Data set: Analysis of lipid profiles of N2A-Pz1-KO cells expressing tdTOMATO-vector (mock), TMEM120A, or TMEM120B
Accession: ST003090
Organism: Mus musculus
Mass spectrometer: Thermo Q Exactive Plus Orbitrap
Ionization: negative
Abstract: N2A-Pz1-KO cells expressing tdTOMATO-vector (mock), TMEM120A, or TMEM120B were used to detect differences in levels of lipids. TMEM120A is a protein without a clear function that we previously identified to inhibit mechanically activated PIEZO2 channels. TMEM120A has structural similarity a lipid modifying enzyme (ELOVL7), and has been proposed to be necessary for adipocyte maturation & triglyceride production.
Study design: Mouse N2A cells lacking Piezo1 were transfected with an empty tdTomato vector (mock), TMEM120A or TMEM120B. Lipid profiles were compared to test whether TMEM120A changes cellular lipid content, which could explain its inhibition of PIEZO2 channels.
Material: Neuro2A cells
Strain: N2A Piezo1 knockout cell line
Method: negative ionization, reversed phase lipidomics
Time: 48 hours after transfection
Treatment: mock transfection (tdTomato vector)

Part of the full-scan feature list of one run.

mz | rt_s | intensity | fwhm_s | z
234.976 | 495 | 5.7e4 | 38 | -
381.205 | 496 | 1.5e5 | 13 | -
339.179 | 496 | 1.0e5 | 9 | -
314.168 | 497 | 5.9e4 | 12 | -
531.044 | 497 | 5.5e4 | 35 | -
794.952 | 497 | 4.9e4 | 13 | -
417.193 | 497 | 4.8e4 | 14 | -
293.212 | 497 | 9.8e4 | 18 | -
396.146 | 497 | 6.2e4 | 13 | -
422.231 | 497 | 5.2e4 | 17 | -
280.155 | 497 | 4.9e4 | 15 | -
481.257 | 498 | 2.5e5 | 17 | -
359.184 | 498 | 1.0e5 | 14 | -
283.191 | 498 | 6.0e4 | 21 | -
524.263 | 499 | 5.1e4 | 18 | -
313.181 | 500 | 7.6e4 | 13 | -
382.208 | 500 | 5.2e4 | 11 | -
388.155 | 501 | 1.7e5 | 13 | 1
557.273 | 501 | 1.5e5 | 11 | -
482.261 | 501 | 7.0e4 | 7 | -
361.279 | 501 | 4.6e4 | 17 | -
302.234 | 503 | 1.4e5 | 11 | -
234.158 | 503 | 1.3e5 | 7 | -
315.254 | 503 | 9.2e4 | 18 | -
474.343 | 503 | 5.6e4 | 14 | -
476.395 | 503 | 5.1e4 | 9 | -
313.175 | 503 | 4.5e4 | 3 | -
323.190 | 504 | 2.4e5 | 10 | 1
360.275 | 504 | 2.2e5 | 17 | -
550.315 | 505 | 7.1e4 | 19 | 1
326.187 | 506 | 2.4e5 | 3 | -
432.369 | 506 | 1.2e5 | 11 | 1
783.297 | 506 | 7.8e4 | 17 | -
482.253 | 506 | 6.7e4 | 16 | -
337.184 | 506 | 4.5e4 | 17 | -
701.293 | 506 | 2.4e5 | 18 | 1
622.297 | 506 | 4.8e4 | 11 | -
643.289 | 507 | 1.7e5 | 17 | -
321.220 | 507 | 6.7e4 | 15 | -
429.333 | 508 | 6.1e4 | 10 | -
865.301 | 508 | 4.6e4 | 9 | 1
203.033 | 508 | 3.5e5 | 4 | -
469.257 | 508 | 2.7e5 | 11 | 1
250.145 | 508 | 7.3e4 | 9 | -
644.292 | 508 | 6.8e4 | 15 | -
402.359 | 508 | 6.8e4 | 11 | -
407.220 | 509 | 2.3e5 | 15 | 1
590.250 | 509 | 8.7e4 | 15 | 1
542.250 | 509 | 4.6e4 | 11 | 1
271.191 | 510 | 1.2e5 | 19 | -
319.228 | 510 | 1.0e5 | 11 | -
239.129 | 510 | 5.6e4 | 5 | -
230.184 | 510 | 5.1e4 | 18 | -
583.288 | 510 | 5.1e4 | 13 | -
287.223 | 511 | 7.4e4 | 16 | -
788.977 | 511 | 6.6e4 | 15 | -
253.142 | 511 | 6.1e4 | 25 | -
367.216 | 512 | 1.9e5 | 12 | -
545.271 | 512 | 1.3e5 | 11 | -
508.268 | 512 | 6.9e4 | 18 | -
349.240 | 512 | 5.3e4 | 12 | -
607.288 | 512 | 5.3e4 | 16 | -
548.263 | 512 | 4.8e4 | 30 | 1
229.181 | 513 | 2.5e5 | 21 | -
609.322 | 513 | 1.3e5 | 10 | -
411.242 | 513 | 1.2e5 | 12 | -
448.247 | 513 | 1.1e5 | 17 | -
375.182 | 513 | 5.9e4 | 9 | -
566.250 | 513 | 5.2e4 | 10 | 1
531.272 | 513 | 4.6e4 | 13 | -
291.160 | 513 | 4.5e4 | 14 | -
328.183 | 513 | 5.6e4 | 13 | -
555.273 | 514 | 1.7e5 | 9 | -
408.191 | 514 | 6.3e4 | 11 | -
455.268 | 514 | 6.3e4 | 11 | -
690.322 | 514 | 1.8e5 | 10 | 1
507.272 | 514 | 1.2e5 | 12 | 1
512.299 | 514 | 1.2e5 | 10 | -
588.330 | 514 | 5.4e4 | 7 | -
452.278 | 515 | 1.2e5 | 8 | -
410.162 | 515 | 5.8e4 | 13 | -
571.193 | 515 | 5.1e4 | 13 | 1
502.270 | 515 | 5.1e4 | 10 | -
227.055 | 515 | 1.8e5 | 3 | -
556.276 | 515 | 5.7e4 | 10 | -
772.326 | 516 | 7.7e4 | 8 | -
307.195 | 516 | 6.7e4 | 6 | -
489.190 | 517 | 7.2e4 | 15 | -
628.347 | 517 | 1.1e5 | 19 | -
407.187 | 518 | 2.3e5 | 15 | -
327.191 | 518 | 8.6e4 | 3 | -
395.220 | 518 | 7.9e4 | 10 | -
343.170 | 518 | 5.7e4 | 10 | 1
645.304 | 518 | 2.4e5 | 14 | 1
241.181 | 518 | 1.2e5 | 78 | 1
534.000 | 520 | 1.2e5 | 13 | -
279.163 | 520 | 6.1e4 | 5 | -
500.359 | 521 | 6.3e4 | 12 | -
327.191 | 521 | 6.0e4 | 6 | -
485.069 | 521 | 5.5e4 | 12 | -
267.196 | 521 | 5.2e4 | 15 | -
346.260 | 521 | 7.8e4 | 12 | -
339.139 | 521 | 5.7e4 | 5 | -
396.179 | 521 | 4.4e4 | 6 | -
433.236 | 522 | 1.7e5 | 16 | -
600.330 | 522 | 1.7e5 | 11 | 1
426.190 | 523 | 6.0e4 | 10 | -
592.265 | 523 | 5.7e4 | 19 | 1
253.217 | 523 | 4.7e4 | 15 | -
235.170 | 523 | 4.8e4 | 16 | -
206.007 | 524 | 1.1e5 | 21 | -
481.236 | 524 | 9.5e4 | 13 | -
576.330 | 525 | 1.1e5 | 10 | 1
338.209 | 525 | 8.9e4 | 12 | -
211.098 | 525 | 5.9e4 | 24 | -
457.236 | 525 | 3.0e5 | 14 | 1
471.251 | 525 | 6.6e4 | 4 | -
241.144 | 526 | 1.1e5 | 11 | -
636.340 | 526 | 4.4e4 | 12 | -
497.271 | 526 | 1.2e5 | 13 | -
799.345 | 526 | 4.5e4 | 7 | -
735.305 | 526 | 4.3e4 | 5 | -
717.341 | 527 | 9.2e4 | 9 | -
434.239 | 527 | 6.0e4 | 13 | -
620.318 | 527 | 5.4e4 | 4 | -
233.045 | 527 | 5.0e4 | 4 | -
557.288 | 527 | 4.3e4 | 11 | -
580.265 | 527 | 2.2e5 | 11 | 1
528.286 | 527 | 9.7e4 | 14 | -
518.250 | 527 | 6.1e4 | 19 | -
608.281 | 527 | 5.0e4 | 8 | -
880.346 | 527 | 4.9e4 | 8 | -
285.207 | 528 | 3.0e5 | 13 | 1
279.163 | 528 | 4.6e4 | 15 | -
991.582 | 528 | 4.6e4 | 9 | -
565.276 | 528 | 4.7e4 | 11 | -
384.143 | 529 | 1.8e5 | 19 | 1
662.268 | 529 | 6.6e4 | 12 | -
538.314 | 529 | 2.2e5 | 15 | -
609.304 | 529 | 1.3e5 | 9 | -
798.342 | 529 | 1.1e5 | 17 | -
252.001 | 529 | 6.7e4 | 27 | -
478.390 | 529 | 5.5e4 | 11 | -
605.351 | 529 | 4.6e4 | 10 | -
703.309 | 530 | 9.8e4 | 14 | 1
264.034 | 530 | 7.9e4 | 21 | -
303.200 | 531 | 2.1e5 | 7 | 1
527.282 | 531 | 1.1e5 | 20 | -
209.990 | 531 | 5.2e4 | 4 | -
475.266 | 531 | 2.7e5 | 17 | 1
221.155 | 531 | 2.2e5 | 13 | 1
293.212 | 531 | 1.7e5 | 21 | 1
478.294 | 531 | 1.5e5 | 12 | 1
604.348 | 531 | 1.3e5 | 15 | -
761.313 | 531 | 1.1e5 | 11 | -
470.756 | 531 | 4.5e4 | 7 | -
529.327 | 531 | 4.5e4 | 9 | -
614.346 | 532 | 8.5e4 | 16 | 1
1045.649 | 532 | 7.2e4 | 5 | -
556.265 | 532 | 6.5e4 | 20 | -
555.305 | 532 | 4.3e4 | 10 | -
716.338 | 532 | 2.1e5 | 22 | -
943.583 | 532 | 1.2e5 | 6 | -
600.312 | 532 | 1.1e5 | 7 | -
208.991 | 532 | 7.5e4 | 32 | -
843.317 | 532 | 5.8e4 | 11 | -
1090.625 | 532 | 5.6e4 | 10 | -
462.262 | 532 | 4.3e4 | 12 | -
381.231 | 533 | 2.9e5 | 11 | 1
628.383 | 534 | 9.4e4 | 4 | -
539.318 | 534 | 6.4e4 | 20 | -
383.169 | 534 | 6.1e4 | 8 | -
778.277 | 534 | 4.6e4 | 19 | -
309.145 | 534 | 1.2e5 | 15 | -
266.151 | 534 | 9.4e4 | 8 | -
533.288 | 534 | 7.5e4 | 6 | -
513.310 | 534 | 6.7e4 | 6 | -
425.258 | 535 | 1.7e5 | 11 | 1
626.269 | 535 | 1.2e5 | 13 | 1
469.284 | 535 | 1.2e5 | 8 | 1
285.243 | 535 | 8.2e4 | 13 | -
544.265 | 535 | 3.5e5 | 19 | 1
614.269 | 535 | 2.2e5 | 12 | 1
226.058 | 535 | 1.5e5 | 33 | -
944.587 | 535 | 6.4e4 | 8 | -
557.336 | 535 | 4.3e4 | 5 | -
533.268 | 536 | 2.0e5 | 12 | 1
263.035 | 536 | 1.7e5 | 2 | -
708.273 | 536 | 5.9e4 | 13 | 1
234.150 | 536 | 4.3e4 | 11 | -
762.317 | 536 | 5.9e4 | 10 | -
210.987 | 536 | 5.6e4 | 21 | -
901.535 | 536 | 5.5e4 | 8 | -
512.335 | 537 | 2.4e5 | 8 | 1
243.196 | 537 | 1.4e5 | 14 | -
696.273 | 537 | 1.0e5 | 11 | -
445.224 | 537 | 4.6e4 | 15 | -
251.005 | 537 | 4.4e4 | 10 | -
368.148 | 537 | 2.1e5 | 18 | 1
421.203 | 537 | 1.3e5 | 13 | 1
